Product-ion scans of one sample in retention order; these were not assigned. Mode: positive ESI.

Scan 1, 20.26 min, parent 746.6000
703.6089 Th, 1000 | 184.0928 Th, 919 | 185.0689 Th, 216 | 605.5823 Th, 157 | 623.6439 Th, 83 | 386.3289 Th, 56 | 186.0961 Th, 54 | 481.2964 Th, 33

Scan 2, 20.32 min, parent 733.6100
184.0734 Th, 1000 | 185.0771 Th, 241 | 186.0777 Th, 106

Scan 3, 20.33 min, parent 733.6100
184.0557 Th, 1000 | 185.0551 Th, 296 | 715.7154 Th, 140 | 186.0994 Th, 106

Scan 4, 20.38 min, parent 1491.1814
943.7546 Th, 1000 | 760.6982 Th, 687 | 731.6809 Th, 493 | 774.7113 Th, 79 | 745.7118 Th, 32

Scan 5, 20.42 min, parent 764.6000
184.0735 Th, 1000 | 186.0778 Th, 442 | 185.0772 Th, 414 | 187.0814 Th, 91 | 124.9998 Th, 50

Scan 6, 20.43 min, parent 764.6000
184.0645 Th, 1000 | 186.0697 Th, 547 | 185.0814 Th, 517 | 637.0551 Th, 143 | 187.0448 Th, 119 | 478.3481 Th, 57 | 735.6626 Th, 55 | 624.1089 Th, 39
504.4883 Th, 36 | 577.6714 Th, 35

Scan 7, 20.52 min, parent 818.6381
760.7000 Th, 1000 | 184.1064 Th, 176 | 759.8565 Th, 109 | 633.7921 Th, 99 | 677.7911 Th, 42 | 801.3873 Th, 42

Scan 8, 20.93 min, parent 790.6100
184.0736 Th, 1000 | 185.0772 Th, 378 | 186.0779 Th, 374 | 187.0815 Th, 77 | 124.9999 Th, 42

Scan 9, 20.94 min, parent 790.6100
184.0440 Th, 1000 | 185.0648 Th, 380 | 186.0767 Th, 356 | 187.0953 Th, 54

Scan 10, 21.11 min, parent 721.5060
184.0869 Th, 1000 | 185.1221 Th, 217 | 597.5579 Th, 96 | 703.2273 Th, 44 | 280.3218 Th, 40 | 663.6241 Th, 38 | 345.3942 Th, 38 | 617.5159 Th, 35
580.4427 Th, 34 | 270.3273 Th, 34 | 661.6741 Th, 34 | 186.0547 Th, 31

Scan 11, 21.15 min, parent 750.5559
184.0729 Th, 1000 | 625.6026 Th, 391 | 626.5936 Th, 344 | 392.4227 Th, 227 | 185.0674 Th, 185 | 390.3229 Th, 133 | 732.7337 Th, 92 | 706.5411 Th, 77
364.2614 Th, 73 | 359.2614 Th, 72 | 663.6144 Th, 58 | 707.6011 Th, 55

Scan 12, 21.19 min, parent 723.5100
664.6188 Th, 1000 | 599.6601 Th, 786 | 663.5668 Th, 680 | 705.4489 Th, 476 | 625.6077 Th, 452 | 184.1060 Th, 339 | 706.6541 Th, 254 | 185.1268 Th, 199
598.6585 Th, 182 | 186.0848 Th, 116 | 715.4148 Th, 102 | 577.6965 Th, 95 | 608.5174 Th, 85 | 337.1245 Th, 66 | 553.0237 Th, 63 | 607.5864 Th, 59
537.3871 Th, 55 | 521.4235 Th, 55 | 603.5207 Th, 54 | 435.5124 Th, 53 | 689.8123 Th, 53 | 679.6195 Th, 50 | 687.5341 Th, 48 | 363.2703 Th, 47
694.6856 Th, 46 | 364.0446 Th, 44 | 582.6967 Th, 43 | 593.2078 Th, 43

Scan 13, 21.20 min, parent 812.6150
184.0985 Th, 1000 | 753.5988 Th, 192 | 752.6433 Th, 65 | 794.7754 Th, 62 | 185.0160 Th, 59 | 793.7687 Th, 39

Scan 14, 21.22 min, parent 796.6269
737.6401 Th, 1000 | 184.1108 Th, 825 | 655.6877 Th, 273 | 654.7218 Th, 141 | 613.6370 Th, 135 | 198.0909 Th, 65 | 615.7498 Th, 51

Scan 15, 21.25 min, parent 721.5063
184.0735 Th, 1000 | 185.0770 Th, 213 | 186.0778 Th, 116

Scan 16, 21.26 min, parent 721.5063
184.0223 Th, 1000 | 185.0297 Th, 307 | 186.1131 Th, 82 | 480.3397 Th, 56 | 597.6823 Th, 42 | 479.4158 Th, 41 | 703.7018 Th, 38 | 283.1957 Th, 35

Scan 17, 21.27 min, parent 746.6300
184.0876 Th, 1000 | 605.5807 Th, 350 | 604.6303 Th, 191 | 185.0180 Th, 106 | 727.6906 Th, 63 | 728.6681 Th, 61 | 603.6142 Th, 37

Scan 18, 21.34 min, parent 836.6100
776.7456 Th, 1000 | 777.6475 Th, 537 | 184.0686 Th, 394 | 652.6636 Th, 114 | 775.8848 Th, 109 | 653.6484 Th, 71

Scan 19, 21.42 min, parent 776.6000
184.0585 Th, 1000 | 652.6434 Th, 819 | 651.6512 Th, 784 | 185.0520 Th, 183 | 392.3492 Th, 132 | 732.6224 Th, 51 | 385.3109 Th, 49 | 186.0542 Th, 37
733.7141 Th, 34 | 758.6943 Th, 33

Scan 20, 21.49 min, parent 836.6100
776.6453 Th, 1000 | 777.5867 Th, 693 | 184.0560 Th, 313 | 652.6141 Th, 118 | 775.8246 Th, 116 | 653.6096 Th, 91

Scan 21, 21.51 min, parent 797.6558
184.0122 Th, 1000 | 779.6780 Th, 142 | 737.6096 Th, 100 | 738.5748 Th, 76 | 185.0231 Th, 65 | 797.6509 Th, 50

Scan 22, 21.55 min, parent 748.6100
184.0764 Th, 1000 | 185.0557 Th, 198 | 186.0717 Th, 48

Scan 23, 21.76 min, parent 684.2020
341.0183 Th, 1000 | 359.0289 Th, 933 | 355.0706 Th, 728 | 221.0848 Th, 463 | 429.0892 Th, 446 | 266.2846 Th, 435 | 149.0451 Th, 331 | 225.0434 Th, 323
285.0101 Th, 209 | 281.0515 Th, 188 | 239.0952 Th, 173 | 400.9854 Th, 164 | 299.0622 Th, 158 | 266.9997 Th, 91 | 475.0044 Th, 76 | 147.0659 Th, 76
207.0327 Th, 76 | 223.0640 Th, 75 | 418.9958 Th, 69 | 292.3004 Th, 61 | 167.0555 Th, 44 | 415.0377 Th, 35 | 295.1035 Th, 34 | 489.0567 Th, 31
324.9874 Th, 30

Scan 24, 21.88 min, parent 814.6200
184.0801 Th, 1000 | 185.0353 Th, 167 | 691.4761 Th, 32

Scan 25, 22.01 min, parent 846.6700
788.7502 Th, 1000 | 661.6805 Th, 157 | 184.0620 Th, 145 | 788.1277 Th, 95

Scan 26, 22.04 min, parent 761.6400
184.0605 Th, 1000 | 185.0633 Th, 272 | 743.7187 Th, 190 | 186.0497 Th, 102

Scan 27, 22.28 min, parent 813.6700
184.0509 Th, 1000 | 185.0503 Th, 214 | 794.7481 Th, 137 | 795.7269 Th, 125 | 186.0909 Th, 40

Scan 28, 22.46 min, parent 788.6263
184.0995 Th, 1000 | 185.0494 Th, 118

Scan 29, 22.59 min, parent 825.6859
184.0586 Th, 1000 | 766.6631 Th, 542 | 765.7258 Th, 396 | 807.7758 Th, 155 | 796.3970 Th, 129 | 795.5282 Th, 116 | 642.6599 Th, 61 | 185.0543 Th, 56
764.6819 Th, 42

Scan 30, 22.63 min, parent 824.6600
765.6458 Th, 1000 | 764.7554 Th, 797 | 184.0383 Th, 641 | 763.7729 Th, 122 | 641.6356 Th, 109 | 794.9985 Th, 36

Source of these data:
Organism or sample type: Homo sapiens
Instrument: LTQ Velos ETD
Study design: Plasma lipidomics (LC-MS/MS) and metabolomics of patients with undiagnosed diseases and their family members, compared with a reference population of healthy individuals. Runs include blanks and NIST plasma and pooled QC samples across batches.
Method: LC-MS/MS lipidomics, positive mode
Material: blood plasma
Title: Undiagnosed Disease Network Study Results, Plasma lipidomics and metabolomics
